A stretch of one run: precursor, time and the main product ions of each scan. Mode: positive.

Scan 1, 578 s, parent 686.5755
strong (>30%): 353.2661 354.2702 355.2717 356.2743 413.3070 651.5369
medium (5-30%): 157.0667 186.2309 196.8881 249.1973 249.2951 313.2737 325.3286 443.0306 443.2531 551.5038 637.9214 638.3065

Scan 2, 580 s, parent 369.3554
strong (>30%): 369.3550
medium (5-30%): 57.0707 67.0552 71.0862 95.0859 97.1019 110.8459 131.8556 131.8942 132.9833 184.2386 196.9807 197.0522 249.2133 249.3156 325.6539 325.8048
weak (<5%): 70.9038

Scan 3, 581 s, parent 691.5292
strong (>30%): 691.5305
medium (5-30%): 70.8946 70.9521 131.8407 196.8221 197.0258 249.1919 325.7620 443.0190 637.5450 637.9166 638.7336 639.0972
weak (<5%): 131.8754 131.9093 196.9626 249.2824 638.3674

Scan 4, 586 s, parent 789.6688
strong (>30%): 406.3294
medium (5-30%): 70.8876 70.9184 70.9303 70.9619 110.8720 197.0296 197.0488 249.2011 325.0553 325.7833 360.3247 443.7232 485.5003 637.9701 638.3854 638.7194 638.8117

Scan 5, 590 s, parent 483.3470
strong (>30%): 100.1128 427.2841 483.3473
medium (5-30%): 57.0708 70.9132 131.8360 197.0822 241.0873 249.2482 297.1512 325.9898 338.3421 371.2235 379.8028 442.9367 443.1270 443.3860 469.8008

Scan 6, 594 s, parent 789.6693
strong (>30%): 406.3297
medium (5-30%): 70.9387 131.8678 196.8686 196.9329 197.0002 197.0666 197.1339 325.4056 325.6894 360.3238 442.8278 443.0771 637.6888 638.0771 638.4676 638.8516 639.2401

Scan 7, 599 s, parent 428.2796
strong (>30%): 325.3295
medium (5-30%): 70.9280 131.8463 131.8809 187.0768 196.9007 239.1072 249.1072 251.1069 304.7135 319.2991 324.3260 325.2115 325.9185 336.3265 377.2477
weak (<5%): 83.0864 196.8365

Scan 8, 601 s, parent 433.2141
strong (>30%): 263.0681 415.2243 433.2205
medium (5-30%): 70.9001 70.9283 131.8961 131.9516 196.9630 249.1780 249.2225 249.2840 261.0892 325.3952 325.7601 326.0403 340.9861 345.1453 416.2300

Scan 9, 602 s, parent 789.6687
strong (>30%): 406.3293
medium (5-30%): 70.9128 70.9259 131.8449 131.8787 131.9549 196.8931 196.9724 197.0331 360.3237 442.8021 443.0046 443.2668 443.4762 637.5411 637.9885 638.3410 638.7058

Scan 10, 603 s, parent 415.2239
strong (>30%): 415.2244
medium (5-30%): 70.9144 70.9445 70.9713 110.8652 110.8950 131.8729 131.9113 196.8748 196.9446 197.0129 197.0837 249.1632 249.2629 325.7206 325.9836 338.3403 359.2597

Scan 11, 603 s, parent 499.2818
strong (>30%): 499.2812
medium (5-30%): 70.9438 131.8406 131.8784 131.9171 196.9454 197.0152 197.0844 197.1552 249.1693 249.2681 325.7041 325.8525 326.0038 442.9079 443.1363 443.3756 443.7953

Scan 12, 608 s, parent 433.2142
strong (>30%): 263.0678 415.2245
medium (5-30%): 110.8725 196.9550 197.0273 261.0875 345.1462 416.2336
weak (<5%): 70.9477 70.9757 131.8852 131.9867 197.0833 197.1566 197.2286 325.7293 326.0017 401.0365

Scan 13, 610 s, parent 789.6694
strong (>30%): 406.3294
medium (5-30%): 70.9394 70.9673 110.8511 131.8521 196.8992 196.9643 197.0303 249.2947 325.7364 360.3232 443.4194 637.7933 638.1740 638.5536
weak (<5%): 110.8784 110.9057 443.2045

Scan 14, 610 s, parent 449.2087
strong (>30%): 279.0425 432.2076 449.2092
medium (5-30%): 70.9005 70.9446 110.8524 110.8669 110.9018 126.0529 131.9978 142.9234 196.9379 197.0745 197.1590 325.7452 325.8913 443.3735 443.8311

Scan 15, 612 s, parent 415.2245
strong (>30%): 415.2249
medium (5-30%): 70.8848 70.9165 70.9634 81.8759 110.8485 110.8767 131.8441 131.8536 131.8896 131.9264 197.0387 197.1047 249.2957 325.7568 338.3425

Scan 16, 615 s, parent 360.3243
strong (>30%): 360.3257
medium (5-30%): 70.9265 70.9544 94.0658 110.8598 110.9201 131.8288 131.8684 131.9079 184.2378 196.9377 197.0083 197.0654 249.2427 325.8368 325.9550

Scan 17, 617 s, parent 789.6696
strong (>30%): 406.3296
medium (5-30%): 131.8707 131.9061 196.8803 196.9447 197.0103 197.0750 249.2756 325.7532 325.8896 360.3240 442.5376 442.7492 442.9755 443.1943 637.8959 638.2863 638.6661

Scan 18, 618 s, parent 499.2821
strong (>30%): 499.2830
medium (5-30%): 110.8442 110.8684 110.9002 131.8431 131.8836 196.9515 197.0849 197.1586 223.0369 249.2577 249.2815 285.2180 325.1434 325.2990 325.8532 442.9243 443.3676

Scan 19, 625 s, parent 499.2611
strong (>30%): 70.8811 70.9248 70.9395 110.8633 131.8648 131.8755 131.9124 131.9378 196.9248 196.9474 249.1981 285.2185 325.3809 325.6643 325.7065 442.4182 443.0956 443.3206

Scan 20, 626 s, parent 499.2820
strong (>30%): 499.2808
medium (5-30%): 70.9543 110.8594 110.8799 110.9098 131.8554 131.8940 131.9703 197.1096 197.1816 249.2810 285.2187 325.3136 325.7559 325.9036 442.9855 443.3931 443.4525

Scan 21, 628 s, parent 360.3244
strong (>30%): 360.3253
medium (5-30%): 70.9414 94.0657 110.8914 131.8726 131.9061 131.9410 196.9339 197.0739 249.2466 325.8455 325.9778 342.3091
weak (<5%): 70.9280 131.9495 197.0118 273.9599 325.7167

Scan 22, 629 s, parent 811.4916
strong (>30%): 417.2399
medium (5-30%): 70.9096 70.9272 110.8582 131.8677 131.8772 131.9114 197.0183 249.2678 249.3154 325.7290 325.8022 325.9276 443.0772 443.2729 443.4258 638.4209 639.1231

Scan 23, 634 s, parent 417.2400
strong (>30%): 417.2393
medium (5-30%): 70.8912 70.9315 110.8528 131.8596 131.8906 131.9320 184.7943 184.8163 184.8298 196.9292 196.9850 197.1167 249.1336 325.3771 325.6518 325.8136 399.2289

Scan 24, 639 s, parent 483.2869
strong (>30%): 100.1127 483.2862
medium (5-30%): 70.9242 70.9541 110.8709 110.8965 131.8215 131.8971 184.9144 184.9323 197.0813 379.8054 443.4052
weak (<5%): 110.8559 131.9926 197.1024 298.2079 325.7175

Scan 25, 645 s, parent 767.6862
strong (>30%): 338.3419
medium (5-30%): 70.9206 70.9240 131.8618 196.7939 197.0625 197.1268 248.9522 249.2441 442.8678 443.3015 545.6437 602.9359 636.5585 638.0104 638.3915 638.4799 638.8627

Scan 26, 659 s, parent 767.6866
strong (>30%): 338.3417
medium (5-30%): 70.9622 110.8456 110.8748 131.8820 131.9197 196.8912 196.9610 197.0301 197.2239 249.2755 321.3161 325.7266 325.8756 384.3468 443.3775 638.9123 639.3256

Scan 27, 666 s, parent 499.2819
strong (>30%): 499.2821
medium (5-30%): 131.8654 196.9980 197.0155 325.4003 347.1625 399.1916 443.3271 443.7739 467.2540 481.2719 482.2800
weak (<5%): 70.9253 70.9667 131.8972 131.9068 325.6845 442.8742

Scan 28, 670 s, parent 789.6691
strong (>30%): 406.3302
medium (5-30%): 70.9307 70.9616 131.8506 131.8889 131.9272 197.0459 197.1155 249.1221 249.2204 325.7965 360.3242 442.8293 443.0636 443.3028 637.9785 638.3946 638.7948

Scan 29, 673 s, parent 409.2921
strong (>30%): 409.2928
medium (5-30%): 70.8951 70.9096 70.9243 70.9391 110.8914 131.8358 131.8738 131.9103 131.9473 197.0177 197.0855 249.1012 249.1973 249.2933 325.7703 341.3080 386.4113

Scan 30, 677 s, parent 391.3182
strong (>30%): 149.0235
medium (5-30%): 57.0708 71.0864 167.0341 391.3188
weak (<5%): 113.1329 279.1595

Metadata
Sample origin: Halapricum desulfurican
Acquired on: Q Exactive
Study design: Intact polar lipids of haloarchaea isolated from hypersaline lakes were profiled by LC-MS/MS. Each species or strain was run once, so the design compares organisms without replicates.
This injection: strain: HSR12-1; material: archaeal cells, intact polar lipids
Dataset: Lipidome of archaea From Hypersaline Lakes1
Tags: hypersaline lakes, lipids, archaea, sulfur-respiring haloarchaea
MassIVE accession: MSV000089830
